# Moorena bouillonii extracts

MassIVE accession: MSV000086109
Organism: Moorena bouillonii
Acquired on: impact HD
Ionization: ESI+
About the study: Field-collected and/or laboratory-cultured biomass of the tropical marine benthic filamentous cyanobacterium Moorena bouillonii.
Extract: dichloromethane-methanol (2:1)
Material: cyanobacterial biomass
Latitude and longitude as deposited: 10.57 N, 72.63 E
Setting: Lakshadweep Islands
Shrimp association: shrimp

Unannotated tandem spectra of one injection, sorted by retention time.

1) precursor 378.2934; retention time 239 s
m/z,abundance
184.114,9999
166.101,9272
138.104,2435
378.293,1678
135.056,1024
167.105,962
121.075,947
185.117,884
107.057,823
177.144,703
148.088,673
109.073,547
195.156,491
83.054,467
135.092,465

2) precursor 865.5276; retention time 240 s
m/z,abundance
400.276,9999
401.279,2486
452.249,1374
370.244,428
488.227,419

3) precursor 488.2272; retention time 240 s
m/z,abundance
370.243,9999
372.241,2856
371.247,2344
452.249,1457
334.265,1276
373.244,479
454.247,456

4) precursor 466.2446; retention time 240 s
m/z,abundance
370.243,9999
398.239,4074
372.241,2827
371.246,2484
406.221,1522
334.265,1150
400.237,1133
162.091,1128
408.218,1035
399.243,980
434.217,611
102.062,494
407.225,448
436.214,422
373.245,414

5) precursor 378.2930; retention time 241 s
m/z,abundance
184.114,9999
166.101,9389
138.103,2722
378.292,1545
135.056,1221
185.117,970
167.104,834
121.075,767
107.057,624
125.070,547
83.054,547
177.143,533
109.074,523
148.089,513
135.092,446
195.155,411

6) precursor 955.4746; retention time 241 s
m/z,abundance
452.249,9999
454.247,3073
488.227,3025
370.243,2790
453.253,2505
490.224,1872
372.241,823
489.230,776
455.251,721
371.247,632
491.227,456
416.273,413

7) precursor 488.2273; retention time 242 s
m/z,abundance
370.243,9999
372.241,2849
371.247,2373
452.249,1429
334.265,1166
373.244,502
454.247,467

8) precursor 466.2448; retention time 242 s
m/z,abundance
370.243,9999
398.239,4084
372.241,2968
371.247,2507
406.221,1494
400.238,1207
162.091,1166
408.219,1099
399.243,1059
334.265,959
434.217,611
102.063,472
373.244,460
407.225,413

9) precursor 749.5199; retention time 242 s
m/z,abundance
749.519,9999
695.400,243
747.502,76
370.243,58
696.406,55
452.251,51

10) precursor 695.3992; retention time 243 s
m/z,abundance
695.399,9999
439.226,1293
279.144,359
440.229,311
521.306,187
265.128,121
400.275,90
522.311,62

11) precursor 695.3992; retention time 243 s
m/z,abundance
695.399,9999
439.226,1666
279.144,479
440.229,366
521.306,222
265.128,123
441.230,75
280.148,69
522.310,67

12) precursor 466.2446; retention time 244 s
m/z,abundance
370.243,9999
398.239,4187
372.241,2944
371.246,2357
406.221,1451
400.237,1220
162.091,1087
408.219,1058
399.243,1006
334.265,923
434.217,590
373.244,462
102.062,439
436.215,424
407.224,410

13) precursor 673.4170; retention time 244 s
m/z,abundance
143.047,9999
111.016,3816
115.048,3183
225.132,3064
221.137,2898
207.120,2417
137.108,2176
161.111,2169
257.161,2121
175.076,2041
99.015,1990
147.094,1660
155.084,1485
165.106,1461
85.033,1335
243.144,1103
101.030,1048
75.011,1007
189.108,998
239.149,969
109.073,963
141.068,857
144.050,852
169.065,713
95.056,705
119.059,614
226.136,556
352.202,482

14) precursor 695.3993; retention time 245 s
m/z,abundance
695.399,9999
439.226,1622
279.145,444
440.230,377
521.307,238
265.128,124
280.148,80

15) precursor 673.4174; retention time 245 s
m/z,abundance
143.047,9999
111.016,4126
225.132,3457
115.048,2973
221.137,2866
207.121,2854
99.015,2636
161.111,2580
257.161,2409
137.108,2165
175.076,2163
85.034,1627
147.094,1592
165.106,1505
155.084,1456
109.073,1315
243.145,1207
101.030,1199
239.149,1078
189.108,956
75.011,887
144.050,847
141.067,818
95.056,715
169.065,686
123.055,639
119.059,544
157.063,517

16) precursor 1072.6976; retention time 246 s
m/z,abundance
400.276,9999
695.400,7504
696.403,2798
401.280,2381
697.404,638

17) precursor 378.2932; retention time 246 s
m/z,abundance
184.114,9999
166.102,9413
138.103,2893
378.293,1556
135.056,1301
185.117,1025
121.075,956
125.070,809
177.144,799
167.104,779
135.091,663
164.086,654
111.089,600
95.055,565
195.156,516
109.071,514
107.057,462
148.089,460

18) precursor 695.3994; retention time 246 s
m/z,abundance
695.400,9999
439.226,1643
279.144,445
440.229,379
521.306,223
265.128,130
441.232,74
280.148,68
522.311,66

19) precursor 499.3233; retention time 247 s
m/z,abundance
161.111,9999
147.093,8857
207.120,6699
404.207,5707
165.107,5493
109.073,4860
225.133,4011
221.137,3708
137.108,3432
141.067,3374
119.058,2676
85.033,2433
155.085,2319
406.203,2047
162.090,2032
432.202,1988
123.054,1731
440.179,1726
95.057,1656
405.208,1533
243.141,1271
148.097,1251
162.113,1232
189.107,1227
456.293,1207
239.150,1093
133.077,989
143.047,929

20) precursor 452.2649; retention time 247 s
m/z,abundance
384.259,9999
398.275,3108
386.257,2856
385.262,2575
420.238,2228
120.075,1694
422.235,1343
400.273,985
399.280,792
452.265,763
348.281,695
434.253,649
416.286,588
421.240,576
436.249,544
102.062,535
387.261,466

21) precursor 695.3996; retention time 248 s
m/z,abundance
695.400,9999
439.226,1730
279.145,463
440.230,382
521.306,240
265.128,141
280.149,71

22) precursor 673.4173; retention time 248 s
m/z,abundance
143.047,9999
111.016,3994
115.048,3274
225.132,3271
221.137,2934
207.121,2895
99.015,2641
161.111,2507
137.108,2311
257.161,1898
175.076,1854
147.094,1698
85.033,1650
165.106,1562
155.084,1385
75.011,1131
243.144,1079
109.073,1044
101.031,1013
189.108,1012
239.149,981
144.050,900
141.068,720
95.056,656
169.065,619
119.059,560
208.124,512
226.136,509

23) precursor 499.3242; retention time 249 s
m/z,abundance
404.206,9999
432.202,3823
406.203,3557
368.228,3447
440.184,2861
405.208,2023
434.197,1535
162.091,1495
442.182,1376
396.224,1227
207.120,1141
468.179,1127
147.093,943
161.111,929
370.226,897
137.108,682
441.185,669
221.136,624
369.229,603
141.067,594
109.073,539
470.174,539
433.205,536
85.033,528
407.206,508
225.132,506
165.107,489

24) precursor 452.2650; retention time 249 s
m/z,abundance
384.260,9999
398.276,3178
386.258,2854
385.263,2566
420.238,1778
120.076,1680
422.235,1166
400.273,828
434.254,765
399.279,754
348.281,749
452.265,674
421.240,587
387.259,454
436.252,445
416.286,436

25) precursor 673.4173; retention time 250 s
m/z,abundance
143.046,9999
111.016,4184
115.048,3545
225.132,3379
221.137,3015
207.120,2644
99.015,2605
161.111,2491
137.108,2428
257.160,2020
85.034,1936
147.094,1772
165.106,1714
175.076,1673
155.084,1363
101.031,1228
109.073,1183
243.144,1082
239.149,988
75.011,985
189.109,957
144.050,793
141.067,688
95.056,665
169.065,624
119.059,594
123.054,496
222.140,465

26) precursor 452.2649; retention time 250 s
m/z,abundance
384.260,9999
398.276,3337
386.259,3112
385.263,2695
420.237,1876
120.076,1601
422.233,1432
400.273,904
434.254,864
399.280,859
348.281,829
452.266,727
88.045,677
102.063,561
416.284,501
436.249,498
421.244,489
129.053,486
387.259,418

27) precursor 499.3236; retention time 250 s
m/z,abundance
404.206,9999
406.203,4150
432.202,3957
368.228,3044
440.184,2600
405.209,2021
434.199,1677
162.090,1435
442.182,1424
396.223,1207
468.179,1007
433.205,842
370.225,787
369.231,637
407.204,606
470.175,595
441.186,579
102.063,471
161.110,470

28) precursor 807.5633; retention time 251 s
m/z,abundance
807.562,9999
695.398,417
224.149,176
696.410,138
445.222,67
486.216,59
257.161,54
368.227,53
805.538,53

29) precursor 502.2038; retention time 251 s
m/z,abundance
404.206,9999
406.203,6010
432.201,4028
368.228,3579
434.199,2553
405.209,2398
440.183,2325
442.181,2043
162.091,1789
407.206,1352
396.224,1330
370.226,1105
433.205,920
468.179,890
369.231,887
408.202,854
470.178,827
102.063,761
444.179,613
435.203,561
144.078,554
441.186,499
443.184,438

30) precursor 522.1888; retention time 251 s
m/z,abundance
404.206,9999
406.203,5512
368.227,4917
405.209,2237
486.211,1952
450.234,1318
488.209,1214
370.226,1172
369.231,1081
407.207,868
487.214,486
408.200,424
440.182,416

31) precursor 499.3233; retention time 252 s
m/z,abundance
404.205,9999
432.202,4211
406.203,4106
368.228,3227
440.183,2467
405.209,1953
434.199,1683
162.091,1564
442.180,1400
396.223,1100
468.179,1022
433.205,832
370.226,693
102.062,616
441.187,615
369.231,579
407.206,576
470.175,546
144.078,414

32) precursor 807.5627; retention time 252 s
m/z,abundance
807.562,9999
695.402,146
445.225,81
696.403,74
486.211,55
488.214,50

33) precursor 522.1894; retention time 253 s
m/z,abundance
404.206,9999
406.203,5488
368.227,5058
405.209,2309
486.211,1976
370.226,1267
450.234,1175
369.231,1112
488.209,1090
407.206,850
487.215,447
408.201,431

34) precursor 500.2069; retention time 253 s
m/z,abundance
404.206,9999
406.203,5361
432.201,4033
368.228,3152
405.208,2256
440.184,2195
434.199,2124
442.181,2063
162.091,1598
396.224,1151
370.226,999
470.177,964
468.180,939
407.206,895
433.205,856
369.231,829
102.063,678
441.186,559
144.078,432

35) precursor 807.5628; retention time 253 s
m/z,abundance
807.563,9999
445.226,171
486.210,65
805.555,65
309.119,52

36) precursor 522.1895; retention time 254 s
m/z,abundance
404.206,9999
406.203,5580
368.228,5102
405.209,2317
486.211,2024
370.225,1362
450.234,1282
488.209,1210
369.232,1094
407.207,944
487.215,479
408.202,410

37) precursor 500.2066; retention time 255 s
m/z,abundance
404.206,9999
406.203,5351
432.201,4157
368.228,3506
405.209,2420
440.183,2370
434.199,2252
442.181,2226
162.091,1655
396.223,1168
433.205,1027
370.225,936
470.176,904
468.179,851
407.206,767
102.062,757
441.187,706
369.231,693
144.078,462
408.203,418

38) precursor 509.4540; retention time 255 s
m/z,abundance
436.254,9999
472.232,4692
438.252,3298
474.229,2844
437.258,2588
237.206,2580
219.194,1725
135.092,1238
473.234,1019
149.109,993
121.075,972
475.231,743
439.254,726
139.087,673
95.055,640
400.275,578
163.126,565
123.091,428
408.198,415
109.073,413
238.208,406
153.104,402

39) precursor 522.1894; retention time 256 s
m/z,abundance
404.206,9999
406.203,5585
368.228,5576
405.209,2311
486.211,1752
370.225,1442
369.231,1143
450.233,1074
407.206,951
488.209,945

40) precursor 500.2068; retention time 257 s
m/z,abundance
404.206,9999
406.203,4763
432.203,3835
368.227,3410
405.210,2491
434.201,2374
440.184,2116
442.181,1742
162.091,1583
396.225,1189
370.226,967
433.204,890
468.180,813
369.230,783
470.177,732
407.206,703
441.187,508
102.063,461
144.078,443
408.197,427

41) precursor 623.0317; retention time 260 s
m/z,abundance
623.032,9999
540.004,8443
477.985,3153
558.016,2609
475.990,1838
393.965,1692
455.983,1599
413.971,1171
415.967,1061
541.005,932
331.945,918
351.952,699
289.931,650
457.981,400
290.916,365

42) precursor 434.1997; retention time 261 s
m/z,abundance
380.210,9999
398.221,3227
382.208,3066
381.213,2464
344.232,2126
153.038,1136
400.219,916
399.224,797
383.210,486
345.235,457
434.198,410
166.047,401

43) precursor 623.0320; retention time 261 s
m/z,abundance
623.031,9999
540.004,9091
477.987,3201
558.014,2786
393.964,1891
475.990,1788
455.983,1684
413.972,1173
415.967,1105
541.007,941
331.944,907
351.952,749
538.257,590
289.931,562
457.979,514
559.021,411
333.940,375
269.924,375
287.936,371

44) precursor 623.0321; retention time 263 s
m/z,abundance
623.032,9999
540.004,8800
477.986,3288
558.015,2617
475.990,1813
393.964,1708
455.983,1649
538.256,1391
413.970,1254
415.967,1165
541.006,989
331.945,915
565.242,862
351.952,652
289.932,610
566.249,518
457.979,468
353.948,460
539.257,454
287.935,424
521.254,419
373.957,419
466.231,362

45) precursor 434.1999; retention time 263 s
m/z,abundance
380.210,9999
382.208,3281
398.221,3110
381.213,2392
344.233,1769
153.038,1401
400.220,959
399.225,710
372.260,554
383.211,543
434.200,485
166.047,417

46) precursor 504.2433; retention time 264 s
m/z,abundance
450.254,9999
466.265,6894
384.260,6274
370.245,4150
468.267,4065
451.253,2937
386.257,2455
452.249,2438
501.377,2229
372.241,1682
467.269,1467
430.287,1295
385.259,1229
166.048,1219
504.242,1212
502.402,1020
469.270,937
502.369,924
414.279,898
348.281,768
486.227,719
470.265,685
371.245,656
334.269,643
374.262,609
406.246,593
105.042,507
387.258,497

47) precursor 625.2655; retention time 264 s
m/z,abundance
622.029,9999
623.032,2553
625.265,2160
540.004,1448
538.256,1152
565.243,828
477.986,565
566.248,510
558.016,499
539.258,455

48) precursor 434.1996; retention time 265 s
m/z,abundance
380.210,9999
382.207,3401
398.221,3047
381.213,2644
344.231,1936
153.038,1339
372.259,1197
336.281,1139
400.219,945
399.223,746
383.211,513
345.237,477
374.258,477
364.277,461
400.250,419
434.199,411

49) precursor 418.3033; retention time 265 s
m/z,abundance
386.276,9999
400.291,4145
388.274,3423
387.279,2529
350.296,2357
120.075,2282
402.289,1257
418.303,1164
364.314,1088
401.295,972
105.041,851
351.301,754
336.279,674
102.062,449
88.045,447
389.273,408
134.071,402

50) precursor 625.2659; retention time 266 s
m/z,abundance
622.029,9999
623.032,2634
625.266,1654
540.004,1435
538.256,1126
565.244,778
477.986,605
558.015,513
566.249,437

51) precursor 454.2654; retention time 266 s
m/z,abundance
372.259,9999
336.281,8520
374.256,3205
373.263,2673
337.285,2169
418.286,1008
454.264,498
375.260,482
